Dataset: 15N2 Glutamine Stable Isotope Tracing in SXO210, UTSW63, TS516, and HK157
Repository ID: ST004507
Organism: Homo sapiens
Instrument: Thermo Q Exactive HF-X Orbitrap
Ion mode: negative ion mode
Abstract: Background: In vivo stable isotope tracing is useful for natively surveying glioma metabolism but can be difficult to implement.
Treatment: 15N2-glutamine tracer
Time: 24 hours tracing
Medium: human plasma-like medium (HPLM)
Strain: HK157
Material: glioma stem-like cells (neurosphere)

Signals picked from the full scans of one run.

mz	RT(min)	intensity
154.026	9.39	3.4e5
101.024	9.39	3.4e5
110.036	9.39	2.6e5
335.048	9.39	8.9e4
289.033	9.39	8.4e4
280.958	9.39	5.0e4
238.911	9.39	4.9e4
141.049	9.39	4.1e4
94.993	9.39	3.9e4
168.996	9.39	3.6e4
135.031	9.41	3.3e5
425.081	9.41	2.9e5
168.994	9.41	8.1e4
447.063	9.41	6.9e4
160.949	9.41	5.9e4
469.045	9.41	4.0e4
78.959	9.43	4.5e5
230.045	9.43	3.7e5
385.115	9.43	8.6e4
159.031	9.43	6.9e4
485.019	9.43	4.3e4
320.914	9.43	4.3e4
378.880	9.43	3.9e4
202.037	9.45	8.9e4
119.011	9.45	5.2e4
267.004	9.45	4.7e4
251.030	9.45	4.5e4
229.066	9.45	4.1e4
349.023	9.45	3.6e4
229.057	9.47	5.4e4
339.928	9.47	4.3e4
333.033	9.47	4.0e4
80.012	9.47	3.7e4
229.112	9.49	2.3e5
71.014	9.49	1.4e5
92.928	9.49	5.4e4
384.953	9.49	4.9e4
180.952	9.49	4.8e4
94.993	9.49	4.7e4
141.048	9.49	4.3e4
109.041	9.49	3.7e4
118.969	9.51	8.1e4
283.055	9.51	5.5e4
170.970	9.51	4.0e4
155.038	9.51	3.9e4
89.026	9.51	3.8e4
252.973	9.53	9.7e4
154.996	9.53	8.7e4
313.969	9.53	7.3e4
119.037	9.53	4.3e4
95.025	9.53	3.9e4
141.013	9.53	3.6e4
146.000	9.53	3.5e4
236.988	9.55	8.0e5
199.969	9.55	3.8e5
235.992	9.55	2.0e5
603.005	9.55	1.8e5
321.064	9.55	6.8e4
168.032	9.55	4.8e4
237.988	9.55	4.8e4
132.985	9.57	3.4e5
314.966	9.57	2.5e5
609.013	9.57	9.6e4
418.902	9.57	5.2e4
162.960	9.57	3.9e4
168.985	9.59	1.1e5
706.990	9.59	5.6e4
282.020	9.59	4.8e4
133.020	9.59	4.8e4
319.044	9.59	4.6e4
74.033	9.59	4.2e4
185.118	9.59	3.9e4
587.031	9.61	4.0e5
210.008	9.61	3.3e5
241.012	9.61	1.2e5
362.051	9.61	1.0e5
366.987	9.61	5.0e4
323.029	9.61	4.0e4
139.999	9.63	1.0e5
536.069	9.63	9.9e4
384.960	9.63	9.7e4
624.987	9.63	9.4e4
224.842	9.63	5.1e4
316.880	9.64	3.7e4
211.931	9.66	4.0e4
145.062	9.66	3.5e4
156.991	9.68	6.4e5
116.928	9.68	1.9e5
220.887	9.68	9.3e4
286.912	9.70	1.6e5
254.961	9.70	8.4e4
94.998	9.70	3.6e4
275.089	9.72	7.1e4
318.922	9.72	6.1e4
456.858	9.72	4.5e4
141.048	9.72	3.8e4
538.861	9.72	3.6e4
116.972	9.74	2.8e5
384.894	9.74	4.6e4
130.957	9.74	3.6e4
158.000	9.76	1.4e5
313.931	9.76	5.3e4
94.925	9.76	4.9e4
168.949	9.78	1.4e5
384.834	9.78	8.4e4
242.052	9.78	4.5e4
143.991	9.80	3.7e4
156.991	9.82	6.6e5
116.928	9.82	2.3e5
173.957	9.82	2.2e5
204.971	9.82	1.3e5
344.959	9.82	9.2e4
440.884	9.82	4.3e4
178.934	9.82	3.7e4
166.054	9.84	2.7e5
236.919	9.84	9.2e4
385.114	9.84	8.6e4
360.933	9.84	5.4e4
204.005	9.84	4.7e4
229.114	9.84	3.7e4
175.036	9.86	4.9e5
152.986	9.86	9.5e4
94.993	9.86	5.3e4
132.030	9.88	4.3e5
384.960	9.90	8.7e4
173.057	9.92	4.0e4
157.051	9.92	3.7e4
96.970	9.94	6.8e5
338.067	9.94	4.4e5
168.994	9.94	7.9e4
174.041	9.94	7.7e4
384.829	9.94	6.2e4
311.469	9.94	5.5e4
323.038	9.94	5.1e4
620.021	9.94	4.5e4
237.092	9.94	4.4e4
146.988	9.94	4.1e4
171.041	9.94	4.1e4
119.037	9.94	3.5e4
343.995	9.96	6.7e5
306.077	9.96	5.7e5
305.069	9.96	2.9e5
116.928	9.96	2.0e5
325.185	9.96	1.7e5
633.128	9.96	1.3e5
225.005	9.96	1.2e5
333.971	9.96	1.1e5
516.974	9.96	1.0e5
210.008	9.96	9.7e4
528.975	9.96	9.6e4
139.007	9.96	8.8e4
625.936	9.96	8.6e4
671.084	9.96	6.3e4
655.110	9.96	5.9e4
200.986	9.96	5.7e4
354.062	9.96	5.4e4
142.930	9.96	5.0e4
247.057	9.96	4.5e4
392.904	9.96	4.5e4
215.068	9.96	4.3e4
663.905	9.96	4.3e4
339.200	9.96	4.2e4
587.938	9.96	4.1e4
505.776	9.96	4.1e4
73.018	9.96	4.0e4
235.992	9.96	3.9e4
315.961	9.96	3.8e4
299.966	9.96	3.7e4
677.092	9.96	3.5e4
78.959	9.98	6.4e5
543.945	9.98	4.7e5
293.486	9.98	3.5e5
527.959	9.98	2.4e5
361.008	9.98	2.2e5
265.148	9.98	1.9e5
236.988	9.98	1.9e5
609.962	9.98	1.5e5
241.980	9.98	1.3e5
174.947	9.98	1.3e5
311.169	9.98	1.1e5
134.047	9.98	1.1e5
603.958	9.98	1.1e5
346.056	9.98	1.1e5
549.941	9.98	9.4e4
203.067	9.98	7.7e4
581.901	9.98	7.6e4
649.102	9.98	7.1e4
294.485	9.98	5.9e4
565.956	9.98	5.6e4
252.924	9.98	5.0e4
693.066	9.98	4.9e4
272.089	9.98	4.8e4
200.912	9.98	4.8e4
565.915	9.98	4.6e4
408.012	9.98	3.7e4
627.932	9.98	3.5e4
426.023	10.00	8.3e5
263.475	10.00	6.8e5
135.945	10.00	5.9e5
587.980	10.00	5.4e5
